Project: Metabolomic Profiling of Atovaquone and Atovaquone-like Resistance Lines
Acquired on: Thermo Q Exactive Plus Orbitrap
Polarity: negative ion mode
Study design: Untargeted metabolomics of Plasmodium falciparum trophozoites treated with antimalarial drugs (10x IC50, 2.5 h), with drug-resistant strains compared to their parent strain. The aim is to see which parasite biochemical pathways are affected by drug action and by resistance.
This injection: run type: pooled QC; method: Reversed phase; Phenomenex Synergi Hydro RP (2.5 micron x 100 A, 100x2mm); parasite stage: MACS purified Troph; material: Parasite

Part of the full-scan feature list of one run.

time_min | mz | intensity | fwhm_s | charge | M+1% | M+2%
9.51 | 185.043 | 1.5e6 | 75 | 1 | 7 | -
9.51 | 127.001 | 1.4e6 | 74 | 1 | 3 | -
10.24 | 323.029 | 3.5e6 | 7 | 1 | 11 | 1
10.26 | 215.185 | 1.9e6 | 44 | - | - | -
10.32 | 245.114 | 9.3e5 | 9 | 1 | 11 | -
10.35 | 214.181 | 1.4e7 | 44 | - | - | -
10.35 | 296.185 | 1.5e6 | 42 | - | - | -
10.53 | 362.051 | 2.3e6 | 7 | 1 | 11 | 1
10.55 | 347.040 | 7.0e6 | 7 | 1 | 11 | 1
10.61 | 223.020 | 1.2e6 | 73 | - | - | -
10.64 | 117.056 | 1.5e6 | 7 | 1 | 5 | -
10.68 | 483.185 | 5.2e6 | 5 | 1 | 21 | 3
10.69 | 317.058 | 1.8e7 | 5 | 1 | 9 | 5
10.69 | 261.038 | 7.0e6 | 5 | 1 | 7 | 2
10.69 | 116.929 | 3.6e6 | 55 | - | - | -
10.69 | 259.023 | 2.5e6 | 5 | 1 | 7 | -
10.69 | 158.025 | 2.2e6 | 4 | - | - | -
10.69 | 130.944 | 2.2e6 | 12 | - | - | -
10.69 | 115.921 | 2.1e6 | 12 | - | - | -
10.69 | 339.040 | 1.8e6 | 6 | 1 | 9 | 4
10.69 | 248.033 | 1.7e6 | 5 | 1 | 8 | -
10.69 | 160.936 | 1.1e6 | 48 | - | - | -
10.74 | 217.003 | 1.4e7 | 13 | 1 | 7 | 1
10.74 | 234.976 | 2.2e6 | 13 | 1 | 7 | 39
10.74 | 299.006 | 1.8e6 | 13 | 1 | 9 | 2
10.74 | 202.988 | 1.4e6 | 12 | 1 | 6 | -
10.92 | 117.019 | 2.7e7 | 6 | 1 | 5 | 1
10.92 | 199.023 | 1.4e6 | 7 | 1 | 7 | -
11.09 | 346.056 | 5.2e6 | 7 | 1 | 11 | 1
11.09 | 372.142 | 1.4e6 | 7 | 1 | 16 | 2
11.10 | 214.181 | 1.3e7 | 38 | 1 | 13 | 1
11.14 | 296.184 | 1.2e6 | 28 | 1 | 14 | -
11.14 | 129.056 | 1.1e6 | 7 | 1 | 6 | -
11.18 | 122.025 | 8.6e5 | 7 | 1 | 8 | -
11.25 | 159.066 | 8.6e5 | 7 | 1 | 8 | -
11.47 | 233.103 | 9.0e5 | 44 | 1 | 11 | -
11.59 | 488.237 | 1.7e6 | 7 | 1 | 19 | 3
11.63 | 121.030 | 1.9e6 | 11 | 1 | 8 | -
11.68 | 169.048 | 4.6e6 | 37 | 1 | 6 | 1
11.68 | 245.034 | 1.4e6 | 41 | - | - | -
11.76 | 197.080 | 9.3e5 | 35 | - | - | -
11.79 | 261.073 | 9.0e5 | 8 | 1 | 10 | -
11.80 | 131.035 | 7.5e5 | 10 | - | - | -
11.84 | 218.140 | 5.1e6 | 59 | 1 | 11 | -
11.85 | 246.171 | 1.2e6 | 31 | 1 | 13 | -
11.85 | 158.119 | 8.5e5 | 41 | - | - | -
11.85 | 247.057 | 7.8e5 | 7 | 1 | 9 | -
11.88 | 474.236 | 7.7e5 | 5 | 1 | 26 | -
11.90 | 332.147 | 1.3e6 | 5 | 1 | 13 | -
11.94 | 275.088 | 1.2e6 | 8 | 1 | 13 | -
11.95 | 177.040 | 1.8e6 | 9 | 1 | 5 | -
11.95 | 176.033 | 8.8e5 | 10 | - | - | -
11.96 | 274.961 | 2.9e6 | 9 | - | - | -
11.97 | 351.079 | 2.3e7 | 7 | 1 | 11 | 2
11.98 | 114.020 | 7.5e5 | 10 | - | - | -
12.01 | 175.036 | 1.8e8 | 10 | 1 | 6 | -
12.01 | 132.030 | 3.7e7 | 10 | 1 | 4 | -
12.01 | 373.061 | 3.6e6 | 11 | - | - | -
12.01 | 158.009 | 2.0e6 | 9 | - | - | -
12.05 | 257.039 | 2.0e6 | 16 | 1 | 8 | -
12.05 | 273.004 | 7.6e5 | 15 | - | - | -
12.11 | 261.073 | 8.4e5 | 9 | 1 | 10 | -
12.16 | 169.048 | 3.2e6 | 13 | - | - | -
12.16 | 158.119 | 9.6e5 | 14 | 1 | 9 | -
12.17 | 172.098 | 1.1e6 | 36 | - | - | -
12.19 | 247.057 | 3.3e6 | 6 | 1 | 9 | 1
12.21 | 138.056 | 3.5e6 | 6 | 1 | 9 | -
12.21 | 182.046 | 7.6e5 | 6 | 1 | 9 | -
12.25 | 215.017 | 1.9e6 | 9 | 1 | 7 | -
12.26 | 133.014 | 9.9e7 | 8 | 1 | 4 | 1
12.26 | 115.004 | 1.4e7 | 8 | 1 | 5 | 1
12.26 | 275.022 | 2.6e6 | 6 | 1 | 10 | 3
12.26 | 289.018 | 1.6e6 | 5 | 1 | 9 | 2
12.33 | 147.030 | 1.6e6 | 7 | 1 | 6 | 1
12.35 | 145.051 | 1.3e6 | 8 | 1 | 6 | -
12.37 | 200.166 | 1.1e6 | 17 | - | - | -
12.43 | 187.061 | 1.2e6 | 10 | 1 | 8 | -
12.46 | 528.268 | 3.7e6 | 8 | 1 | 25 | 4
12.50 | 141.017 | 9.8e6 | 44 | 1 | 5 | 1
12.56 | 233.103 | 1.1e6 | 9 | 1 | 11 | -
12.64 | 261.073 | 1.3e7 | 6 | 1 | 10 | 1
12.65 | 275.089 | 2.7e6 | 6 | 1 | 12 | 1
12.66 | 188.056 | 2.2e6 | 6 | 1 | 8 | 1
12.67 | 231.062 | 2.6e6 | 6 | 1 | 9 | 1
12.67 | 245.078 | 2.0e6 | 6 | 1 | 12 | 1
12.70 | 214.181 | 8.3e6 | 30 | 1 | 13 | 1
12.70 | 217.003 | 3.7e6 | 30 | - | - | -
12.70 | 117.056 | 1.2e6 | 16 | 1 | 5 | -
12.70 | 245.034 | 9.5e5 | 28 | - | - | -
12.71 | 145.087 | 4.6e6 | 13 | - | - | -
12.75 | 258.207 | 7.7e5 | 21 | 1 | 16 | -
12.78 | 112.986 | 1.1e6 | 14 | 1 | 2 | -
12.79 | 145.014 | 1.2e7 | 6 | 1 | 6 | 1
12.80 | 232.046 | 1.8e6 | 5 | 1 | 8 | -
12.81 | 218.067 | 1.2e6 | 7 | 1 | 9 | 2
12.85 | 611.145 | 4.1e7 | 8 | 1 | 26 | 7
12.86 | 305.069 | 9.0e6 | 8 | 2 | 22 | -
12.86 | 633.126 | 1.3e6 | 12 | 1 | 23 | 8
12.86 | 306.067 | 7.7e5 | 8 | 1 | 3 | -
12.89 | 259.130 | 3.9e6 | 7 | 1 | 12 | 2
